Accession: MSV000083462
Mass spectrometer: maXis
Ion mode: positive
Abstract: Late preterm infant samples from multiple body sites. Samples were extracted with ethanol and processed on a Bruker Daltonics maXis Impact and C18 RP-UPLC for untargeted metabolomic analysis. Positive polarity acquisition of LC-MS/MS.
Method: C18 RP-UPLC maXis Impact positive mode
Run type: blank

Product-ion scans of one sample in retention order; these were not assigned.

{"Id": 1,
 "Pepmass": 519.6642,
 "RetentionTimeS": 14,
 "msms": [[447.1359,165],[381.0688,75],[374.1099,72],[366.1405,116],[337.1090,90],[321.0515,260],[297.0510,69],[284.0816,62],[283.0310,63],[280.0432,68],[279.0401,1000],[272.0663,95],[261.0300,137],[242.0356,68],[219.0190,72],[204.0861,326],[186.0776,202],[168.0666,284],[158.9963,74],[144.0637,75],[138.0546,601],[126.0562,148]]}

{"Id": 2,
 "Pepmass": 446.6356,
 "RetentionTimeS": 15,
 "msms": [[374.1058,63],[366.1415,141],[321.0519,185],[297.0513,113],[280.0416,92],[279.0393,1000],[261.0284,230],[237.0290,72],[219.0192,122],[204.0870,230],[201.0083,82],[200.0462,61],[191.0415,60],[189.0062,119],[186.0782,190],[177.0079,142],[170.9979,54],[168.0659,293],[158.9969,65],[144.0660,146],[138.0549,640],[126.0547,216]]}

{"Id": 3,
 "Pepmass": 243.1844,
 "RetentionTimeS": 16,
 "msms": [[202.1077,146],[145.0500,138],[128.1063,76],[123.1166,331],[102.0907,1000],[95.0824,40],[84.0799,113],[81.0676,107]]}

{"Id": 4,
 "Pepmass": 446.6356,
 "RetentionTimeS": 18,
 "msms": [[381.0776,75],[366.1405,140],[365.1104,77],[321.0483,236],[297.0540,139],[280.0456,89],[279.0409,1000],[261.0287,218],[237.0300,122],[219.0174,118],[204.0893,236],[191.0385,107],[189.0086,177],[186.0784,229],[177.0069,162],[168.0649,186],[158.9968,125],[149.0624,99],[138.0541,545],[126.0548,190],[97.0281,87],[85.0292,80]]}

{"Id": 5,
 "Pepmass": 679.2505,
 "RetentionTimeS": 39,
 "msms": [[366.1398,192],[365.1370,1000],[338.1089,98],[337.1059,525]]}

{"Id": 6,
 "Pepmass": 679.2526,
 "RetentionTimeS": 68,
 "msms": [[366.1405,217],[365.1374,1000],[338.1097,103],[337.1060,514]]}

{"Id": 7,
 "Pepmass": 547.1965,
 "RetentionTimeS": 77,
 "msms": [[338.1109,217],[337.1052,1000],[233.0787,141]]}

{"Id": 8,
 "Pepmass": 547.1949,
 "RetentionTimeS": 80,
 "msms": [[338.1101,240],[337.1057,1000],[233.0791,162]]}

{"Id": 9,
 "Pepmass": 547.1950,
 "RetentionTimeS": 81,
 "msms": [[338.1082,202],[337.1054,1000],[233.0778,129]]}

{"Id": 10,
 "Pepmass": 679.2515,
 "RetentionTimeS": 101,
 "msms": [[366.1406,229],[365.1363,1000],[338.1089,157],[337.1053,549]]}

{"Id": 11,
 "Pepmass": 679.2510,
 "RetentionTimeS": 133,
 "msms": [[366.1407,237],[365.1373,1000],[338.1098,96],[337.1053,534]]}

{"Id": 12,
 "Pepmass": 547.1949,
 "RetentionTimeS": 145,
 "msms": [[339.1154,43],[338.1103,194],[337.1062,1000],[233.0796,138]]}

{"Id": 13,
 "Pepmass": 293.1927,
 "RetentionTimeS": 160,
 "msms": [[228.1222,42],[215.0230,108],[203.1143,106],[202.1079,1000],[193.1393,74],[145.0493,288],[123.1166,340],[102.0906,635],[99.0447,100],[95.0839,42],[84.0809,51],[81.0690,69]]}

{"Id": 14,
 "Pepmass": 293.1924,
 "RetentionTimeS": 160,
 "msms": [[228.1236,66],[215.0215,42],[203.1128,83],[202.1081,1000],[193.1380,99],[145.0498,580],[128.1070,78],[123.1165,418],[102.0906,667],[101.0205,47],[99.0434,109],[81.0686,105]]}

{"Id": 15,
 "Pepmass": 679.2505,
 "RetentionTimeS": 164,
 "msms": [[366.1402,222],[365.1374,1000],[338.1083,117],[337.1053,538]]}

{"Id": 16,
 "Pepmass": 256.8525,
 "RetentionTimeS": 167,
 "msms": [[215.0259,80],[202.1085,380],[162.0790,53],[145.0500,352],[128.1081,81],[123.1167,326],[105.0325,72],[103.0926,70],[102.0906,1000],[101.0216,53],[99.0450,49],[95.0844,52],[84.0784,146],[81.0676,91]]}

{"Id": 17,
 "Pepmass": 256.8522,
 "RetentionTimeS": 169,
 "msms": [[228.1250,90],[215.0233,71],[203.1124,62],[202.1090,496],[197.0106,41],[193.1382,59],[162.0751,49],[146.0538,55],[145.0502,486],[128.1082,75],[123.1161,510],[121.0998,50],[105.0333,61],[103.0937,67],[102.0909,1000],[101.0226,56],[99.0429,53],[95.0842,44],[93.0700,49],[85.0639,52],[84.0794,124],[81.0691,182]]}

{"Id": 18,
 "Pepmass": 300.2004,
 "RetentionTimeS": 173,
 "msms": [[247.0893,49],[245.1499,135],[227.1407,81],[217.1274,53],[216.1244,413],[215.0251,66],[203.1120,58],[202.1079,1000],[200.1476,54],[169.0983,52],[162.0765,83],[159.0639,357],[145.0493,481],[143.0939,308],[126.0552,60],[123.1175,427],[116.1068,181],[115.0381,178],[102.0891,179],[99.0422,240],[84.0798,135],[81.0688,159]]}

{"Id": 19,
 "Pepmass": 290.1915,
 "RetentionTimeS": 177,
 "msms": [[228.1253,59],[215.0238,52],[203.1096,77],[202.1084,1000],[193.1438,56],[146.0533,57],[145.0499,729],[124.1207,65],[123.1155,343],[102.0904,539],[101.0228,69],[99.0433,71],[95.0842,64],[84.0796,144],[81.0682,150]]}

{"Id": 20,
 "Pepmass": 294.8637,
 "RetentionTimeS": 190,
 "msms": [[284.1870,86],[245.1477,82],[228.1238,87],[216.1239,396],[215.0215,270],[203.1112,192],[202.1084,1000],[197.0155,125],[193.1388,99],[159.0655,223],[146.0520,79],[145.0492,632],[143.0948,228],[128.1058,96],[124.1191,84],[123.1158,745],[115.0370,152],[105.0324,91],[102.0899,878],[99.0443,213],[84.0781,156],[81.0684,320]]}

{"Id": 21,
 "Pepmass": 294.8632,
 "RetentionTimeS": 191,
 "msms": [[284.1906,100],[216.1244,456],[215.0247,211],[203.1095,72],[202.1086,1000],[197.0130,148],[162.0757,118],[159.0651,217],[156.1028,54],[146.0523,55],[145.0493,626],[143.0957,77],[128.1065,164],[123.1165,673],[115.0387,101],[105.0333,70],[102.0911,740],[101.0207,83],[99.0437,173],[95.0838,72],[84.0794,243],[81.0693,281]]}

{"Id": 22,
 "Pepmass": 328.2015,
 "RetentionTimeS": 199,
 "msms": [[216.1217,101],[215.0253,42],[203.1112,71],[202.1081,412],[159.0654,57],[149.0594,1000],[145.0489,256],[143.0955,75],[123.1164,168],[105.0321,345],[102.0916,41],[99.0427,55]]}

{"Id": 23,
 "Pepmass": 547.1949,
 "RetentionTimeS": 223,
 "msms": [[338.1100,174],[337.1065,1000],[233.0793,124]]}

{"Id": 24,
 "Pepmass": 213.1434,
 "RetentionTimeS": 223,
 "msms": [[213.1406,67],[150.0619,61],[149.0599,626],[145.0444,60],[131.0274,77],[129.0475,329],[113.0170,47],[106.0383,80],[105.0325,1000],[95.0485,174],[77.0373,73]]}

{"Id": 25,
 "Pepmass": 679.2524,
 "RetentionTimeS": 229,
 "msms": [[366.1401,228],[365.1374,1000],[338.1095,89],[337.1057,533]]}

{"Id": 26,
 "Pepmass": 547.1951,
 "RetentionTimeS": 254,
 "msms": [[338.1092,255],[337.1050,1000],[233.0786,113]]}

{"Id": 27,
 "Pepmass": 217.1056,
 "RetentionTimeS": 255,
 "msms": [[215.0232,1000],[197.0123,333],[179.0023,246],[105.0323,447],[95.0481,55]]}

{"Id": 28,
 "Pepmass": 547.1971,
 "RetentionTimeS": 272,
 "msms": [[338.1089,203],[337.1061,1000],[233.0789,149]]}

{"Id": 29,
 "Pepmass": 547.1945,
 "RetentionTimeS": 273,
 "msms": [[338.1086,229],[337.1056,1000],[233.0790,169]]}

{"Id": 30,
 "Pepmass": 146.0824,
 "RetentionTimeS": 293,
 "msms": [[105.0348,1000],[97.0074,47],[95.0481,410],[77.0379,216]]}

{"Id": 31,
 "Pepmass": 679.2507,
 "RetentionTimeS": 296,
 "msms": [[366.1408,219],[365.1365,1000],[338.1089,104],[337.1053,454]]}

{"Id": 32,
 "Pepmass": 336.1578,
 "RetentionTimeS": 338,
 "msms": [[285.0677,123],[216.0325,77],[215.0243,819],[197.0142,362],[179.0015,266],[150.0642,250],[149.0594,1000],[136.0522,331],[131.0039,85],[124.1104,160],[106.0395,104],[105.0338,979],[95.0480,92]]}

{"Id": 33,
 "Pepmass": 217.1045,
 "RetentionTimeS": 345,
 "msms": [[217.1061,50],[215.0238,1000],[197.0124,367],[179.0019,161],[105.0323,385],[95.0482,99],[77.0384,47]]}

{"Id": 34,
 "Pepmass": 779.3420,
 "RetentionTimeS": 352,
 "msms": [[485.0759,184],[467.0588,50],[439.2075,65],[438.2014,314],[437.1932,1000],[407.0603,57],[391.0871,230],[373.0764,67],[365.1357,111]]}

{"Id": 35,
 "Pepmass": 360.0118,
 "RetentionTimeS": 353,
 "msms": [[285.0664,88],[215.0252,120],[164.0812,107],[163.0765,1000],[149.0595,95],[106.0381,70],[105.0328,793]]}

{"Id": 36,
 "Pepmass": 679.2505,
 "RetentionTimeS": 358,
 "msms": [[366.1402,192],[365.1376,1000],[338.1092,100],[337.1058,521]]}

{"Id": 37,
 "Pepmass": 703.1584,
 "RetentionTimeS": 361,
 "msms": [[410.0585,63],[409.0568,319],[408.0576,169],[407.0580,1000],[390.0501,43],[389.0491,144],[365.1376,203],[285.0696,49]]}

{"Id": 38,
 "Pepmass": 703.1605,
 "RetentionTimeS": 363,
 "msms": [[419.1182,52],[410.0552,56],[409.0541,418],[408.0605,166],[407.0573,1000],[406.9730,53],[391.0820,83],[389.0490,170],[366.1459,83],[365.1363,598],[337.1045,88],[285.0682,77],[267.0589,61],[149.0629,62]]}

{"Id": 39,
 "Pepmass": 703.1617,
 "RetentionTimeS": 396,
 "msms": [[417.0828,44],[409.0515,298],[408.0598,164],[407.0595,756],[391.0815,60],[391.0486,81],[389.0454,85],[366.1409,77],[365.1382,1000],[337.1069,53],[215.0200,45],[184.0754,48],[149.0581,45]]}

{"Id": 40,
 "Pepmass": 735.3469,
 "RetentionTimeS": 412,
 "msms": [[422.2389,193],[421.2338,1000],[419.1848,151],[337.1039,54],[321.1438,114]]}

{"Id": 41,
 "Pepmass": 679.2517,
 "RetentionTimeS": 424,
 "msms": [[366.1405,218],[365.1369,1000],[338.1098,96],[337.1055,480]]}

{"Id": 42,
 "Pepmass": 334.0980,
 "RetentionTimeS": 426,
 "msms": [[215.0231,141],[197.0127,48],[150.0633,138],[149.0601,1000],[105.0325,330]]}

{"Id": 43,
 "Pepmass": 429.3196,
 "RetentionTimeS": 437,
 "msms": [[429.3187,1000],[407.0576,100],[285.0650,52],[215.0229,206],[197.0133,76],[179.0025,34],[149.0582,95],[105.0326,36]]}

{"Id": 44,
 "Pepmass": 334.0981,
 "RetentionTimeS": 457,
 "msms": [[215.0233,109],[197.0119,45],[179.0019,41],[150.0630,112],[149.0595,1000],[105.0324,358]]}

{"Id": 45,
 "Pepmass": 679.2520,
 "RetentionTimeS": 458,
 "msms": [[366.1401,205],[365.1371,1000],[338.1102,97],[337.1059,489]]}

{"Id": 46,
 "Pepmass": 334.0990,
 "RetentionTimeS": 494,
 "msms": [[215.0211,60],[150.0639,112],[149.0593,1000],[105.0325,374]]}

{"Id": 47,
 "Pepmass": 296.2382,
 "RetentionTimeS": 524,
 "msms": [[296.2359,389],[257.2733,78],[256.2634,1000],[238.2571,92],[211.1406,75],[210.1293,148],[134.0960,98],[116.1079,92],[102.0908,105],[83.0839,92]]}

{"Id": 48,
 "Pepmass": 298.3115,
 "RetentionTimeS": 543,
 "msms": [[298.3463,157],[298.3119,1000],[298.1861,35]]}

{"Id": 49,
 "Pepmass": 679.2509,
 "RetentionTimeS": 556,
 "msms": [[366.1411,229],[365.1372,1000],[338.1099,98],[337.1061,509]]}

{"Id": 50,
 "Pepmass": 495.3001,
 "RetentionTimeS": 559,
 "msms": [[495.3011,1000],[337.1077,53]]}

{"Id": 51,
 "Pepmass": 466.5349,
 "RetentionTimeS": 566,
 "msms": [[466.5363,1000],[153.0643,39]]}

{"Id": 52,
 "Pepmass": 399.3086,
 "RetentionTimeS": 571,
 "msms": [[399.3086,1000],[247.9299,47],[133.9752,185],[115.9632,155]]}

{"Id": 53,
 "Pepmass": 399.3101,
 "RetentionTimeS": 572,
 "msms": [[399.3093,1000],[397.3282,45],[246.9234,49],[163.0760,48],[135.9718,45],[133.9727,128],[115.9644,182]]}

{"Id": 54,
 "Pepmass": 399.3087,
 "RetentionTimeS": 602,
 "msms": [[399.3098,1000],[379.3141,52],[332.9303,39],[163.0758,38],[133.9738,82],[116.9694,54],[115.9644,141],[105.0322,52]]}

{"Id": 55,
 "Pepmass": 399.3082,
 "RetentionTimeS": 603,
 "msms": [[399.3087,1000],[328.9147,46],[133.9754,44],[115.9643,108]]}

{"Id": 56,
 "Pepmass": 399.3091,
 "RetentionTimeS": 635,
 "msms": [[399.3089,1000],[373.9670,33],[151.9798,33],[135.9702,62],[134.9827,31],[133.9745,140],[118.9666,36],[117.9587,42],[116.9673,65],[115.9634,194]]}

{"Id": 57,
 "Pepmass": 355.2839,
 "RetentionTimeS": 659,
 "msms": [[355.2823,1000],[133.9758,50],[115.9639,63],[105.0323,50]]}

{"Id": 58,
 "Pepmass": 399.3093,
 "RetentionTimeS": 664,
 "msms": [[399.3097,1000],[397.4243,42],[397.2956,48],[396.4210,45],[373.9712,33],[247.9329,53],[163.0759,43],[149.9828,33],[135.9689,53],[133.9737,83],[117.9607,43],[116.9722,135],[115.9630,114],[105.0325,43]]}

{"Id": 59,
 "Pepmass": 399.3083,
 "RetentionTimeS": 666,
 "msms": [[399.3088,1000],[396.4193,53],[375.9677,33],[247.9323,67],[163.0734,38],[149.9868,47],[135.9723,62],[135.1167,30],[133.9745,71],[118.9636,41],[117.9595,99],[116.9701,104],[115.9636,190]]}

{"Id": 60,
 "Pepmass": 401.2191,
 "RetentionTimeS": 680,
 "msms": [[399.3096,1000],[395.9738,60],[373.9687,57],[355.9599,47],[353.6792,149],[353.1819,165],[352.6797,383],[344.6617,66],[271.1175,47],[264.1031,109],[248.0719,134],[191.1427,141],[163.0774,62],[149.9867,56],[147.1177,81],[135.9679,49],[133.9733,51],[117.9578,78],[116.9711,81],[115.9636,224],[105.0337,58]]}

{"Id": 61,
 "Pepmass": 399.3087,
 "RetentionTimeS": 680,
 "msms": [[399.3097,1000],[397.2941,52],[354.1781,39],[353.6803,43],[353.1807,81],[352.6797,393],[331.9572,51],[271.1154,65],[264.1015,72],[250.0668,38],[248.0725,62],[208.0362,35],[191.1443,37],[177.9816,37],[149.9865,60],[147.1164,124],[135.9680,43],[133.9716,132],[117.9603,67],[116.9716,139],[115.9635,219],[105.0305,38]]}

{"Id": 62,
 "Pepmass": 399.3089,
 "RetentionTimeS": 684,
 "msms": [[399.3087,1000],[397.2901,38],[373.9659,26],[353.1804,26],[352.6778,70],[177.9816,27],[163.0760,30],[143.0032,27],[135.9692,32],[133.9733,77],[117.9608,26],[116.9704,73],[115.9636,110]]}

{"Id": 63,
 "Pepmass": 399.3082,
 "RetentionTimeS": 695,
 "msms": [[399.3092,1000],[397.2943,51],[149.9850,47],[133.9736,82],[117.9605,108],[116.9707,61],[115.9617,150]]}

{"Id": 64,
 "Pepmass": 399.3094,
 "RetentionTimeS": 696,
 "msms": [[399.3098,1000],[397.2884,44],[337.9893,31],[163.0764,42],[133.9733,46],[117.9588,79],[116.9716,32],[115.9630,129]]}

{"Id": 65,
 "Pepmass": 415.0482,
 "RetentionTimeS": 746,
 "msms": [[284.0315,44],[283.0275,288],[265.0154,42],[239.0022,199],[230.9949,75],[212.9842,113],[195.0105,82],[150.9850,111],[150.0640,98],[149.0598,1000],[105.0326,321]]}

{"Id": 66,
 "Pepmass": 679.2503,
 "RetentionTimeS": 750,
 "msms": [[366.1402,195],[365.1372,1000],[338.1103,102],[337.1062,507]]}
